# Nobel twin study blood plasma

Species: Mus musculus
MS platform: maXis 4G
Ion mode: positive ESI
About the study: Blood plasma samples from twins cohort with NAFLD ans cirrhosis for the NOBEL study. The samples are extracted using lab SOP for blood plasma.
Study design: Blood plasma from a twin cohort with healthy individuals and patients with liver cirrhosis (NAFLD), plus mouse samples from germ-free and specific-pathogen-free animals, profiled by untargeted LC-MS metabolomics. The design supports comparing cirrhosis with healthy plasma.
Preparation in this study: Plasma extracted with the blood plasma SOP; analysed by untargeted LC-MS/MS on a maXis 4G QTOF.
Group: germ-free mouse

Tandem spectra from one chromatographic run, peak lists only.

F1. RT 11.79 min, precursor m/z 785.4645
strong (>30%): 785.463
medium (5-30%): 783.169 783.026 641.953 505.885 495.280 475.202 450.315 409.297 399.198 370.881 361.200 355.170 347.122 335.784 316.065 277.180 247.048 239.128 237.148 237.111 229.012 209.081 197.012 181.090 165.050 165.021 149.098

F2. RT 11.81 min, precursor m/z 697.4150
strong (>30%): 697.417
medium (5-30%): 694.577 694.463 693.617 661.646 659.003 648.862 625.315 619.783 585.291 569.447 388.191 367.164 355.075 339.035 314.045 280.225 267.120 221.231 194.997 185.081 184.887 183.036 177.110 144.077 109.069 86.105 80.948

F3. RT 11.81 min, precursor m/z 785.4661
strong (>30%): 785.461 783.151 123.082
medium (5-30%): 752.780 705.566 574.148 522.771 513.395 477.238 460.801 458.107 407.191 394.300 344.946 340.979 326.778 287.263 283.169 256.887 237.114 234.083 197.010 196.988 148.118 114.062 102.070 97.064 84.089

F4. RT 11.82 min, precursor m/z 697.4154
strong (>30%): 697.410
medium (5-30%): 695.627 695.094 694.619 693.590 676.612 598.478 521.284 516.387 505.845 493.380 469.230 429.096 414.827 341.803 325.134 297.989 253.079 252.966 237.220 223.072 212.132 177.112 166.088 161.022
weak (<5%): 255.179 253.112 140.973

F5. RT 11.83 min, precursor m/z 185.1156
strong (>30%): 185.117 161.972 143.961 114.958
medium (5-30%): 166.985 155.973 149.132 140.990 136.928 135.948 134.966 132.965 128.962 119.981 119.968 117.981 116.979 115.961 102.959 85.941
weak (<5%): 129.965 126.964 99.078

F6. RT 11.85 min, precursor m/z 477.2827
strong (>30%): 477.283
medium (5-30%): 475.513 475.404 475.331 474.154 457.390 457.231 438.362 422.242 402.792 400.102 359.189 303.802 281.832 265.113 258.903 251.081 233.113 223.117 223.062 210.116 171.028 162.909 149.103 137.027 137.009 111.079 100.119

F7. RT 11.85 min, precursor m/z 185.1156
strong (>30%): 185.117 161.972
medium (5-30%): 181.979 180.985 179.955 163.963 163.113 156.980 154.961 150.980 150.957 148.965 146.108 144.962 143.958 143.093 138.965 135.947 132.974 129.973 117.979 116.975 114.959 109.065 100.958 97.991 83.088 82.946

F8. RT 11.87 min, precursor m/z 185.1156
strong (>30%): 185.116 179.983 161.972 143.959 114.958
medium (5-30%): 181.125 178.994 163.062 157.971 156.970 150.923 145.957 145.893 144.087 132.962 131.999 125.065 120.947 118.944 117.973 117.963 116.975 115.957 113.072 109.029 98.964 84.962
weak (<5%): 179.937

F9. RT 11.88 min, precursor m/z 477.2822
strong (>30%): 477.284 475.393
medium (5-30%): 475.218 474.229 433.784 425.765 421.211 407.207 404.195 393.290 368.935 345.954 333.167 307.104 250.114 227.076 221.113 214.952 202.893 181.082 172.015 171.104 153.003 123.084 121.012 119.997 105.979 94.044

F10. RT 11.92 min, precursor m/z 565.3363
strong (>30%): 565.335
medium (5-30%): 563.549 563.299 394.262 391.019 369.081 312.319 300.898 237.108 224.103 208.894 159.932 139.036 123.046 121.101 89.061 83.051
weak (<5%): 505.322 425.173 395.343 359.014 318.220 309.178 289.080 283.287 253.030 243.119 195.028

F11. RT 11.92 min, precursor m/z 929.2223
strong (>30%): 929.231 371.100 356.077
medium (5-30%): 445.107 445.009 393.300 383.165 362.025 359.027 355.061 344.018 338.904 309.142 286.012 268.001 265.019 258.970 242.107 237.142 229.810 225.041 221.114 208.030 195.099 181.095 177.086 152.847 124.081

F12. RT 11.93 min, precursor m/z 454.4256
strong (>30%): 454.426 437.417 436.412 138.127
medium (5-30%): 438.422 271.322 270.317 268.299 209.083 184.135 166.123 121.100 85.103
weak (<5%): 390.980 347.799 325.175 309.899 309.091 305.245 296.809 252.934 223.980 222.875 210.891 127.142

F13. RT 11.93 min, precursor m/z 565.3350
strong (>30%): 565.335
medium (5-30%): 563.376 563.353 562.451 477.214 393.299 339.184 324.302 309.322 299.304 292.187 282.280 281.110 211.990 177.115 137.104 123.038
weak (<5%): 519.533 433.242 402.002 310.308 298.335 289.249 243.088 227.131 193.208 151.144 123.085

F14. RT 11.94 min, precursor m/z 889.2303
strong (>30%): 429.093 356.065 355.072 299.064 239.089
medium (5-30%): 887.432 862.610 770.994 677.538 667.528 613.143 591.772 569.985 475.123 431.099 431.069 430.087 427.230 415.035 341.023 285.007 282.047 265.019 246.861 225.045 221.085 167.059 158.016

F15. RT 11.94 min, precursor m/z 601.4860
strong (>30%): 601.491 229.000 179.000
medium (5-30%): 569.160 408.035 392.842 374.060 351.181 346.851 326.284 308.120 304.806 303.120 273.273 231.014 218.039 218.006 212.980 198.999 196.998 195.001 180.994 177.116 164.983 159.122 123.046 119.023 97.067

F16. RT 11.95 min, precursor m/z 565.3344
strong (>30%): 565.332
medium (5-30%): 534.991 513.240 499.357 483.457 440.990 310.314 285.134 279.118 277.109 267.026 205.104 195.109 141.173 139.075 123.082 121.067 115.972
weak (<5%): 503.294 409.922 305.166 282.992 280.865 251.193 245.987 230.887 199.055 186.001

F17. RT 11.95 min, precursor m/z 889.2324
strong (>30%): 431.089 430.081 429.102 418.986 359.032 355.070 326.969 320.808 239.095 167.054
medium (5-30%): 843.993 826.037 643.000 595.347 356.066 354.945 333.150 303.025 285.149 281.054 225.040 221.090 181.087 175.141 149.045 147.066 113.065 110.065

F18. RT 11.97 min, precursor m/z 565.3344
strong (>30%): 565.335
medium (5-30%): 563.410 563.311 561.862 540.049 363.110 316.142 263.090 254.027 237.019 229.075 209.877 181.088 162.993 155.034 137.058
weak (<5%): 508.230 461.370 410.914 410.031 320.834 311.286 310.330 219.030 215.019 203.816 183.018 114.958

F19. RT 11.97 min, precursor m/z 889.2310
strong (>30%): 505.099 431.090 429.088 409.737 359.028 357.063 356.068 355.070 299.065 239.093 221.086 207.033 165.074
medium (5-30%): 727.953 652.166 531.240 413.277 397.783 389.879 387.214 373.081 341.018 326.095 285.006 231.174 168.994 167.053 127.148

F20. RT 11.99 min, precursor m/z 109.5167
strong (>30%): 106.016 97.011 88.006
medium (5-30%): 107.018 106.098 98.950 98.013 96.010 95.921 87.005 84.951 80.943 79.002

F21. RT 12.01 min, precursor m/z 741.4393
strong (>30%): 741.439
medium (5-30%): 739.377 738.507 715.911 709.919 698.483 667.317 664.483 541.519 402.034 373.104 372.246 371.166 365.895 361.188 350.060 315.031 294.169 271.171 264.137 247.092 233.154 198.070 166.059 149.046 133.084 118.051 109.103

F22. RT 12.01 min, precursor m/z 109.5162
strong (>30%): 97.011 88.005
medium (5-30%): 107.017 106.016 101.044 98.016 98.003 94.918 87.007 84.944 80.940 78.999

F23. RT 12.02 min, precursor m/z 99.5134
strong (>30%): 97.010 89.004 88.005 79.001
medium (5-30%): 98.009 87.950 87.876 81.044 79.999

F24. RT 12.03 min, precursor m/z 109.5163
strong (>30%): 106.016 98.015 97.010 88.006 79.001
medium (5-30%): 105.018 100.014 89.002 87.007 80.940
weak (<5%): 100.952 98.964 85.929

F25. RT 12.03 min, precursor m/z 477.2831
strong (>30%): 477.282
medium (5-30%): 475.401 474.747 435.311 375.123 363.159 358.967 349.094 346.163 329.801 317.080 283.187 279.816 267.143 251.050 205.110 201.022 191.035 190.003 173.891 166.087 153.054 153.007 131.993 123.041 121.011 114.090 85.103

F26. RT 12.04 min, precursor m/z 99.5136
strong (>30%): 97.011 88.005
medium (5-30%): 98.008 97.952 94.947 89.002 80.995 79.996 79.000

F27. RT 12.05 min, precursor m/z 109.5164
strong (>30%): 97.011 88.006
medium (5-30%): 107.019 106.017 100.955 98.949 98.015 87.010 80.938 79.000

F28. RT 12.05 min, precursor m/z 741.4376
strong (>30%): 741.442
medium (5-30%): 739.913 739.480 635.035 616.976 609.510 501.216 486.008 420.300 407.264 398.051 372.108 359.028 353.237 299.063 267.158 252.985 239.099 231.066 211.026 199.032 183.063 181.086 153.140 149.098 132.988 97.105 82.945

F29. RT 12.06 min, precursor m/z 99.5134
strong (>30%): 98.009 97.011 88.004 79.001
medium (5-30%): 89.003 83.995 82.936

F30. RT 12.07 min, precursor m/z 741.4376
strong (>30%): 741.436
medium (5-30%): 738.237 637.298 632.905 629.047 591.534 479.361 478.285 475.000 456.197 434.299 419.400 371.204 365.156 361.021 303.001 300.062 277.218 239.094 235.184 153.089 123.043 95.087 80.947
weak (<5%): 525.092 379.202 224.992 111.081

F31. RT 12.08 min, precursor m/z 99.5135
strong (>30%): 98.007 97.011 88.005
medium (5-30%): 93.001 89.004 79.000
weak (<5%): 79.997

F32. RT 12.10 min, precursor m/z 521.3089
strong (>30%): 521.310
medium (5-30%): 519.428 519.357 507.419 481.698 461.949 461.370 439.233 415.041 363.166 335.896 316.972 265.146 265.103 231.990 221.023 166.980 165.163 123.107 109.103 98.071 97.102 85.102
weak (<5%): 518.457 323.186 256.823 174.133 116.094

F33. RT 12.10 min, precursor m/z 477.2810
strong (>30%): 475.704 475.398 445.132 433.283 407.230 395.099 392.304 383.210 365.167 335.198 331.081 309.135 279.174 257.139 223.118 218.001 217.103 211.970 211.151 207.034 192.111 192.035 177.027 171.015 169.085 155.018 137.137 121.017

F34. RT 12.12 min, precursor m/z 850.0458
strong (>30%): 808.006
medium (5-30%): 850.041 809.002 808.174 807.928 785.459 713.611 676.006 637.855 635.960 603.748 543.958 531.245 523.034 381.897 371.130 368.977 300.062 297.081 245.946 225.931 225.048 212.917 203.032 181.086 162.102 153.984 125.998

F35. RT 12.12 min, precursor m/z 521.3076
strong (>30%): 521.309
medium (5-30%): 481.280 326.214 275.204 232.116 147.121 139.112 101.060
weak (<5%): 519.343 519.285 518.429 481.317 476.108 353.146 317.203 295.071 288.934 271.111 265.076 255.121 251.137 223.130 192.038 188.119 181.028 179.177 151.034 132.989

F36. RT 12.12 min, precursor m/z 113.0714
strong (>30%): 113.072 107.013 98.008 89.003
medium (5-30%): 111.017 110.018 109.015 108.017 102.011 101.012 99.007 97.010 93.955 91.003 90.003 84.995 79.998 76.934 75.947
weak (<5%): 83.059

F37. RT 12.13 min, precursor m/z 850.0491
strong (>30%): 807.999
medium (5-30%): 850.049 847.636 809.024 808.990 640.841 514.902 487.695 462.924 451.949 385.211 372.102 369.979 367.141 340.143 283.023 255.215 245.015 241.944 233.908 228.901 227.927 225.043 207.034 191.181 167.057 153.989 151.001

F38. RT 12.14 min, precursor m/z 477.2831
strong (>30%): 477.285
medium (5-30%): 475.410 475.306 475.233 457.314 454.801 419.212 417.203 412.074 407.805 394.252 391.311 372.004 347.789 327.180 289.811 269.870 262.927 215.079 206.894 160.005 159.115 158.100 148.976 146.119 135.970 116.989 105.034

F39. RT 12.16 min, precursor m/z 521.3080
strong (>30%): 521.306
medium (5-30%): 518.338 503.278 463.270 457.107 452.402 373.210 314.901 308.002 299.065 270.318 267.132 198.828 173.131 164.078 143.978 139.107 139.074 125.128
weak (<5%): 519.310 519.101 501.740 470.733 439.669 301.063 169.048 163.962 109.102

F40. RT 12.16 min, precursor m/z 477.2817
strong (>30%): 477.286
medium (5-30%): 475.412 474.233 431.044 419.225 404.809 395.026 383.264 383.003 359.133 355.288 337.135 322.166 289.105 276.139 251.043 203.055 202.105 193.082 179.066 171.015 138.066 137.008 123.118 123.040 121.108 118.999 111.119

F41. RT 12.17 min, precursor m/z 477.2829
strong (>30%): 477.284
medium (5-30%): 475.419 475.307 439.260 435.728 410.772 409.283 404.200 390.157 365.151 346.916 341.093 337.962 285.797 285.054 279.112 261.110 253.133 248.102 221.080 219.102 205.044 203.036 190.910 177.162 162.987 111.117 107.967

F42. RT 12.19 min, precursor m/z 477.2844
strong (>30%): 477.280
medium (5-30%): 475.407 475.273 432.983 415.433 373.789 359.136 347.179 345.175 336.953 278.965 267.120 261.263 251.085 236.039 213.952 193.084 189.002 185.026 167.105 155.009 143.001 137.009 133.929 125.027 121.010 107.958 80.951

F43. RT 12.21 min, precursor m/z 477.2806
strong (>30%): 477.282
medium (5-30%): 475.403 475.355 460.380 455.287 421.352 363.171 351.201 338.966 232.887 221.159 215.021 207.060 198.985 196.248 191.018 183.056 175.147 175.037 163.133 154.969 132.968 126.138 123.040 121.016 111.077 107.971 97.067

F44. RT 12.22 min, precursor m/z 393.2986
strong (>30%): 393.299
medium (5-30%): 391.249 391.203 379.321 156.976 133.087
weak (<5%): 377.151 349.795 338.346 333.167 312.885 307.155 305.102 276.052 251.934 229.019 219.023 215.152 215.066 213.079 192.997 173.010 150.028 142.982 142.943 134.096 130.060 80.955

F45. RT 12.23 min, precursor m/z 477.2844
strong (>30%): 477.281
medium (5-30%): 475.409 475.241 475.199 474.235 360.289 328.115 298.971 259.042 257.034 254.078 249.039 248.850 242.089 226.222 223.115 181.087 172.015 160.990 156.018 153.004 137.011 135.082 134.973 123.039 121.013 109.100 97.068

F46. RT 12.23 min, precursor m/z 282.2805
strong (>30%): 282.277
medium (5-30%): 279.904 265.783 265.253 261.893 248.246 242.000 239.876 238.883 235.874 220.864 215.892 207.885 184.889 176.876 173.011 172.172 169.051 158.082 149.188 149.131 135.081 126.029 125.099 123.042 116.974 114.092 80.948

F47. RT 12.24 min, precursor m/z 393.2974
strong (>30%): 393.295
medium (5-30%): 391.213
weak (<5%): 377.161 368.793 364.941 335.179 319.093 319.034 293.196 293.173 254.215 249.115 234.162 230.997 221.028 220.204 219.041 177.092 153.003 151.144 149.023 124.992 121.063 118.966 107.972 103.017 89.060 80.023

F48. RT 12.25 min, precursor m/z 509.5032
strong (>30%): 509.501 282.280 254.255
medium (5-30%): 507.332 507.295 489.841 463.194 450.172 423.424 394.055 391.213 367.738 299.305 287.043 283.286 272.296 259.997 253.130 243.135 208.902 203.035 194.017 184.889 179.110 163.002 132.993 112.086 80.948

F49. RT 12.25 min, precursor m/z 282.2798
strong (>30%): 282.279
medium (5-30%): 279.903 268.960 265.254 263.090 259.905 258.904 245.141 243.140 240.265 236.873 235.943 234.980 226.214 210.887 209.192 209.151 202.871 184.886 181.165 169.087 149.097 139.112 137.130 133.957 131.089 128.108 95.084

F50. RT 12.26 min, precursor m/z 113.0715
strong (>30%): 113.071 98.009 89.004
medium (5-30%): 110.016 108.019 107.012 101.018 99.006 90.001 88.005 81.000 79.998
weak (<5%): 100.018 94.999 84.993 83.062

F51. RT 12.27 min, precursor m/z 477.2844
strong (>30%): 477.280
medium (5-30%): 475.387 475.328 457.198 440.990 410.304 399.796 365.171 338.117 269.082 265.142 259.078 252.927 251.128 240.105 234.977 227.070 226.883 195.171 179.998 179.072 156.108 137.011 123.083 121.015 111.117 111.082 99.048
